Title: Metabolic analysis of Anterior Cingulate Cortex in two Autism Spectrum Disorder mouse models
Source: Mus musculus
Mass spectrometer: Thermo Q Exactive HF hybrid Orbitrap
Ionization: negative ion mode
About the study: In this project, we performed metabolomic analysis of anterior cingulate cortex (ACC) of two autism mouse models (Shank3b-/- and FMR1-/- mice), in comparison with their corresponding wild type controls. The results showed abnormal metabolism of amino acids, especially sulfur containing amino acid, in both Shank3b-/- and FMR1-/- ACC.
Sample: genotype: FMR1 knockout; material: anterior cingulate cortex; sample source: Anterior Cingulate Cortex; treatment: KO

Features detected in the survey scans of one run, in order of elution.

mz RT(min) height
277.996 14.98 9.3e5
284.559 14.98 7.9e5
889.727 14.98 5.6e5
631.482 14.98 5.2e5
424.218 14.98 5.1e5
852.613 14.98 3.4e5
174.952 14.99 1.2e6
158.939 14.99 1.1e6
459.275 14.99 9.1e5
458.277 14.99 8.8e5
230.870 14.99 5.8e5
204.091 14.99 5.4e5
145.030 14.99 5.4e5
101.934 14.99 4.7e5
203.946 14.99 4.3e5
428.285 14.99 4.3e5
209.043 14.99 4.2e5
377.236 14.99 3.6e5
238.038 14.99 3.5e5
413.272 14.99 1.1e6
530.300 14.99 1.1e6
531.296 14.99 9.8e5
234.043 14.99 7.8e5
909.641 14.99 6.9e5
753.467 14.99 6.3e5
201.860 14.99 5.9e5
453.198 14.99 5.6e5
265.031 14.99 5.3e5
486.292 14.99 4.9e5
218.959 14.99 4.9e5
223.019 14.99 4.6e5
160.940 14.99 2.9e5
204.943 15.01 1.0e6
276.054 15.01 1.0e6
556.295 15.01 9.7e5
667.534 15.01 7.8e5
696.375 15.01 7.5e5
441.288 15.01 6.7e5
499.199 15.01 6.6e5
489.285 15.01 5.2e5
